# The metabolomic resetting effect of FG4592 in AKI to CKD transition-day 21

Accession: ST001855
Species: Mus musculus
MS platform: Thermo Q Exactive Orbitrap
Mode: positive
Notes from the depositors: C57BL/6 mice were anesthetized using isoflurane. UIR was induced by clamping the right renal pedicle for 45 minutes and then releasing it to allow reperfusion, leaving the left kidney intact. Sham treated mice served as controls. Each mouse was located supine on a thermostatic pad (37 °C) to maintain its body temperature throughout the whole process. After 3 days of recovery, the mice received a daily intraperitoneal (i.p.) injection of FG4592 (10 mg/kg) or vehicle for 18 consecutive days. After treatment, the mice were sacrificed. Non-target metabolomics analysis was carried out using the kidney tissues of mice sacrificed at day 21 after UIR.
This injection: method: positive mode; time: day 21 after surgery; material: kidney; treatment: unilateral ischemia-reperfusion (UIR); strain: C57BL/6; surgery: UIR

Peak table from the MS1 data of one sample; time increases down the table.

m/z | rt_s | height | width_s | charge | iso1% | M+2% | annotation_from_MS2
206.1 | 109 | 5.2e6 | 6 | 1 | 9 | - |
160.1 | 109 | 5.2e6 | 6 | - | - | - | C8H18NO2+
174.1 | 109 | 5.1e6 | 6 | 1 | 11 | 19 |
146.0 | 109 | 4.7e6 | 6 | 1 | 18 | 22 |
279.2 | 110 | 2.1e7 | 12 | - | - | - |
229.1 | 110 | 1.6e7 | 4 | 1 | 10 | - |
271.0 | 110 | 9.8e6 | 6 | 1 | 9 | 2 |
120.1 | 110 | 8.6e6 | 9 | 1 | 6 | - |
203.1 | 111 | 3.9e7 | 4 | - | - | - | C9H19N2O3+
100.1 | 111 | 3.5e7 | 6 | 1 | 6 | 7 |
149.0 | 111 | 2.0e7 | 6 | 1 | 9 | 3 |
203.1 | 113 | 6.0e7 | 6 | 1 | 15 | 1 | C9H19N2O3+
100.1 | 113 | 3.1e7 | 7 | 1 | 1 | - |
269.0 | 113 | 1.3e7 | 4 | - | - | - |
203.1 | 116 | 9.5e7 | 4 | 1 | 10 | - |
100.1 | 116 | 3.5e7 | 16 | 1 | 1 | - |
277.1 | 117 | 9.4e6 | 4 | 1 | 9 | - |
118.1 | 117 | 5.5e6 | 4 | - | - | - |
192.0 | 119 | 1.1e7 | 6 | - | - | - |
203.1 | 119 | 1.1e7 | 4 | - | - | - |
194.0 | 119 | 6.3e6 | 6 | 1 | 3 | - |
204.1 | 119 | 5.9e6 | 6 | 1 | 7 | - | C8H14NO5+
279.2 | 120 | 2.1e7 | 9 | - | - | - |
160.1 | 121 | 1.7e8 | 4 | 1 | 1 | 23 |
348.1 | 121 | 1.4e7 | 4 | 1 | 10 | - | C10H15N5O7P+
136.1 | 121 | 5.7e6 | 5 | - | - | - |
118.1 | 123 | 3.8e8 | 5 | 1 | 1 | 1 |
176.1 | 123 | 2.1e7 | 5 | 1 | 7 | 4 |
130.1 | 123 | 1.6e7 | 5 | 1 | 9 | - |
358.1 | 123 | 1.2e7 | 4 | 1 | 14 | - | C15H20NO9+
146.1 | 123 | 1.1e7 | 6 | 1 | 5 | 20 |
158.1 | 123 | 1.0e7 | 4 | - | - | - |
173.1 | 123 | 7.8e6 | 5 | 1 | 11 | 5 |
137.0 | 124 | 1.5e9 | 9 | 1 | 0 | - |
205.1 | 124 | 4.0e8 | 5 | 1 | 5 | 3 | C8H17N2O2S+
133.0 | 124 | 1.5e8 | 7 | 1 | 0 | 5 |
153.0 | 124 | 8.8e7 | 5 | 1 | 6 | - |
204.1 | 124 | 8.0e7 | 4 | 1 | 3 | 27 | C9H18NO4+
280.1 | 124 | 6.5e7 | 3 | 1 | 10 | 8 | C11H22NO7+
124.1 | 124 | 4.5e7 | 3 | 1 | 1 | 3 |
273.1 | 124 | 4.2e7 | 3 | 1 | 2 | - |
202.2 | 124 | 3.9e7 | 5 | 1 | 12 | - |
206.1 | 124 | 3.5e7 | 5 | 1 | 2 | 5 |
130.0 | 124 | 3.3e7 | 7 | 1 | 4 | - |
146.0 | 124 | 3.0e7 | 5 | 1 | 2 | 8 |
262.1 | 124 | 2.6e7 | 3 | 1 | 3 | 2 | C11H20NO6+
151.1 | 124 | 2.5e7 | 6 | 1 | 2 | - |
104.1 | 124 | 2.4e7 | 5 | 1 | 3 | - | C4H10NS+
138.0 | 124 | 2.2e7 | 8 | 1 | 4 | - |
312.1 | 124 | 2.1e7 | 3 | 1 | 13 | 6 |
152.1 | 124 | 2.0e7 | 5 | - | - | - |
176.1 | 124 | 1.9e7 | 7 | 1 | 8 | 5 |
158.1 | 124 | 1.6e7 | 3 | - | - | - |
146.1 | 124 | 8.5e6 | 3 | 1 | 7 | 27 |
215.1 | 124 | 8.4e6 | 3 | 1 | 9 | 23 |
134.0 | 124 | 7.8e6 | 3 | 1 | 6 | 7 |
250.1 | 124 | 6.2e6 | 3 | - | - | - | C10H20NO6+
371.1 | 124 | 6.2e6 | 5 | - | - | - |
169.0 | 124 | 4.7e6 | 8 | 1 | 15 | - |
247.1 | 124 | 4.7e6 | 6 | 1 | 13 | - |
294.1 | 124 | 4.7e6 | 7 | - | - | - |
231.1 | 124 | 4.5e6 | 6 | 1 | 15 | 24 |
198.1 | 124 | 4.4e6 | 5 | 1 | 10 | - |
137.0 | 125 | 1.1e9 | 3 | 1 | 0 | - |
182.1 | 125 | 1.9e8 | 6 | 1 | 22 | 2 |
153.0 | 125 | 9.4e7 | 3 | 1 | 6 | - |
204.1 | 125 | 5.3e7 | 4 | 1 | 4 | 13 | C9H18NO4+
113.0 | 125 | 5.2e7 | 5 | 1 | 4 | 5 |
136.1 | 125 | 4.8e7 | 5 | 1 | 4 | 10 | C8H10NO+
130.0 | 125 | 4.5e7 | 4 | 1 | 3 | - |
248.1 | 125 | 1.8e7 | 5 | 1 | 13 | - | CAR 4:0;O, C11H21NO5 [M+H]+
344.1 | 125 | 1.7e7 | 6 | 1 | 18 | - |
138.0 | 125 | 1.5e7 | 5 | 1 | 6 | - |
213.1 | 125 | 1.3e7 | 5 | 1 | 10 | 3 |
286.1 | 125 | 1.1e7 | 5 | 1 | 18 | 4 |
294.1 | 125 | 9.0e6 | 4 | - | - | - |
229.2 | 125 | 4.5e6 | 5 | 1 | 6 | - |
137.0 | 126 | 3.0e8 | 4 | 1 | 0 | 1 |
165.1 | 126 | 1.2e8 | 8 | 1 | 9 | 1 |
183.1 | 126 | 5.1e7 | 6 | 1 | 6 | 2 |
318.1 | 126 | 4.0e7 | 5 | - | - | - |
123.0 | 126 | 3.6e7 | 4 | 1 | 8 | 3 |
133.0 | 126 | 2.6e7 | 4 | 1 | 2 | 27 |
147.0 | 126 | 2.5e7 | 6 | 1 | 1 | - | C9H7O2+
119.1 | 126 | 2.0e7 | 8 | 1 | 6 | 15 |
153.0 | 128 | 1.4e7 | 5 | 1 | 11 | 3 |
182.1 | 129 | 2.0e8 | 6 | 1 | 21 | 1 |
165.1 | 129 | 4.6e7 | 4 | 1 | 10 | 1 |
279.2 | 129 | 2.1e7 | 8 | - | - | - |
123.0 | 129 | 1.6e7 | 8 | - | - | - |
165.1 | 130 | 1.4e7 | 6 | - | - | - |
113.0 | 130 | 8.5e6 | 20 | 1 | 16 | - | C4H5N2O2+
153.0 | 130 | 8.0e6 | 7 | - | - | - |
150.1 | 132 | 4.6e6 | 7 | 1 | 17 | - |
100.1 | 133 | 3.0e7 | 6 | 1 | 6 | - |
268.1 | 133 | 2.2e7 | 10 | 1 | 12 | - |
130.1 | 133 | 8.6e6 | 10 | 1 | 1 | - |
149.0 | 135 | 2.0e7 | 7 | - | - | - |
137.0 | 135 | 1.6e7 | 6 | - | - | - |
118.1 | 135 | 1.2e7 | 12 | - | - | - |
123.1 | 136 | 2.8e7 | 7 | 1 | 1 | 1 |
279.2 | 136 | 2.1e7 | 10 | - | - | - |
100.1 | 139 | 3.3e7 | 10 | - | - | - |
123.1 | 139 | 2.9e7 | 27 | 1 | 1 | 1 | C6H6N2O [M+H]+
205.1 | 139 | 6.0e6 | 7 | - | - | - |
118.1 | 141 | 8.8e6 | 7 | - | - | - |
205.1 | 142 | 5.2e6 | 7 | - | - | - |
132.1 | 145 | 2.4e7 | 4 | 1 | 1 | 1 |
294.2 | 145 | 7.1e6 | 9 | 1 | 13 | 3 |
130.1 | 145 | 7.0e6 | 6 | - | - | - |
150.1 | 147 | 1.7e7 | 9 | 1 | 9 | 6 | Methionine, C5H11NO2S [M+H]+
100.1 | 149 | 2.9e7 | 6 | - | - | - |
150.1 | 149 | 2.2e7 | 6 | 1 | 7 | 5 | Methionine, C5H11NO2S [M+H]+
133.0 | 149 | 6.2e6 | 7 | 1 | 11 | - |
132.1 | 151 | 1.4e8 | 6 | 1 | 0 | - |
86.1 | 151 | 3.5e7 | 10 | 1 | 6 | 1 |
132.1 | 154 | 2.2e8 | 6 | 1 | 7 | - |
294.2 | 154 | 5.2e6 | 10 | - | - | - |
279.2 | 155 | 2.5e7 | 9 | - | - | - |
149.0 | 155 | 2.3e7 | 17 | 1 | 1 | - |
118.1 | 155 | 8.7e6 | 7 | 1 | 6 | - |
132.1 | 156 | 1.8e8 | 6 | 1 | 5 | - |
100.1 | 156 | 3.4e7 | 10 | 1 | 1 | 5 |
132.1 | 158 | 1.4e8 | 6 | 1 | 7 | 1 |
86.1 | 158 | 3.0e7 | 7 | - | - | - |
132.1 | 159 | 9.0e7 | 6 | 1 | 11 | 1 | C6H14NO2+
137.0 | 159 | 4.4e7 | 6 | 1 | 15 | 1 |
149.0 | 159 | 2.1e7 | 6 | - | - | - |
130.0 | 159 | 7.0e6 | 7 | 1 | 3 | 18 |
137.0 | 161 | 6.3e7 | 6 | 1 | 10 | 1 |
149.0 | 161 | 2.0e7 | 10 | - | - | - |
137.0 | 162 | 1.1e8 | 6 | 1 | 6 | 1 |
100.1 | 162 | 3.2e7 | 9 | - | - | - |
118.1 | 164 | 7.8e6 | 6 | 1 | 7 | 14 |
137.0 | 165 | 2.4e8 | 4 | 1 | 3 | - |
100.1 | 165 | 3.3e7 | 4 | - | - | - |
137.0 | 167 | 1.4e8 | 4 | 1 | 5 | - |
130.0 | 167 | 1.0e7 | 9 | 1 | 9 | 4 |
137.0 | 168 | 7.7e7 | 13 | 1 | 10 | 1 |
100.1 | 168 | 3.3e7 | 4 | 1 | 6 | - |
149.0 | 168 | 2.1e7 | 7 | - | - | - |
130.0 | 170 | 1.2e7 | 9 | 1 | 1 | 7 |
132.1 | 171 | 1.2e7 | 11 | - | - | - |
100.1 | 173 | 3.3e7 | 15 | 1 | 6 | - |
149.0 | 173 | 2.0e7 | 6 | 1 | 3 | - |
149.0 | 174 | 2.0e7 | 13 | 1 | 3 | - |
130.0 | 176 | 4.1e7 | 4 | 1 | 3 | 3 |
133.1 | 176 | 6.0e6 | 4 | - | - | - |
130.0 | 177 | 3.4e7 | 6 | 1 | 3 | 4 |
86.1 | 177 | 1.9e7 | 6 | 1 | 9 | - |
132.1 | 179 | 1.9e8 | 6 | 1 | 8 | 1 |
132.1 | 182 | 3.7e8 | 12 | 1 | 0 | - |
86.1 | 182 | 4.0e7 | 9 | 1 | 4 | - |
133.1 | 183 | 2.3e7 | 6 | 1 | 3 | - |
132.1 | 185 | 3.5e8 | 6 | 1 | 0 | - |
118.1 | 185 | 8.2e6 | 14 | - | - | - |
86.1 | 186 | 4.8e7 | 4 | - | - | - |
133.1 | 186 | 2.5e7 | 8 | 1 | 3 | - |
279.2 | 186 | 2.4e7 | 35 | 1 | 19 | - |
149.0 | 186 | 2.2e7 | 13 | 1 | 2 | 3 |
294.2 | 186 | 1.4e7 | 13 | 1 | 13 | - |
276.1 | 186 | 6.4e6 | 22 | 1 | 13 | 1 |
130.0 | 187 | 5.9e6 | 7 | 1 | 6 | 19 |
86.1 | 189 | 3.5e7 | 7 | - | - | - |
153.0 | 189 | 2.0e7 | 6 | 1 | 20 | 3 |
153.0 | 190 | 3.8e7 | 6 | 1 | 10 | 1 |
100.1 | 190 | 3.7e7 | 10 | 1 | 5 | 6 |
149.0 | 190 | 2.0e7 | 6 | 1 | 10 | 3 |
130.1 | 190 | 5.9e6 | 6 | 1 | 4 | 7 |
153.0 | 192 | 6.6e7 | 6 | 1 | 6 | - |
137.0 | 192 | 9.4e6 | 7 | - | - | - |
153.0 | 193 | 6.7e7 | 6 | 1 | 6 | - |
100.1 | 193 | 3.3e7 | 6 | 1 | 6 | 7 |
279.2 | 193 | 2.4e7 | 15 | - | - | - |
130.1 | 195 | 6.1e6 | 9 | 1 | 3 | 11 |
100.1 | 196 | 3.0e7 | 7 | - | - | - |
137.0 | 196 | 6.9e6 | 6 | 1 | 8 | - |
149.0 | 197 | 2.1e7 | 7 | 1 | 3 | 3 |
100.1 | 199 | 3.4e7 | 10 | - | - | - |
118.1 | 199 | 7.4e6 | 16 | 1 | 7 | 10 |
153.0 | 199 | 6.1e6 | 7 | - | - | - |
149.0 | 200 | 2.2e7 | 7 | 1 | 3 | 3 |
132.1 | 200 | 1.9e7 | 10 | 1 | 12 | - |
137.0 | 200 | 6.7e6 | 12 | 1 | 7 | 2 |
130.0 | 200 | 6.7e6 | 20 | 1 | 2 | 10 |
132.1 | 205 | 1.7e7 | 7 | 1 | 1 | - |
118.1 | 205 | 6.4e6 | 4 | 1 | 9 | 10 |
113.0 | 206 | 6.0e6 | 12 | - | - | - | C4H5N2O2+
182.1 | 206 | 5.9e6 | 6 | - | - | - |
182.1 | 209 | 8.1e6 | 9 | - | - | - |
100.1 | 210 | 3.3e7 | 7 | - | - | - |
132.1 | 212 | 3.4e7 | 6 | - | - | - |
149.0 | 212 | 2.1e7 | 14 | - | - | - |
137.0 | 212 | 5.8e6 | 6 | - | - | - |
136.1 | 213 | 6.9e6 | 9 | 1 | 6 | 6 |
324.2 | 213 | 4.4e6 | 28 | - | - | - | C18H30NO4+
132.1 | 215 | 3.7e7 | 6 | - | - | - |
137.0 | 215 | 5.4e6 | 6 | 1 | 8 | - |
182.1 | 216 | 7.1e7 | 7 | 1 | 10 | 1 | Tyrosine, C9H11NO3 [M+H]+
132.1 | 216 | 5.1e7 | 4 | 1 | 12 | - |
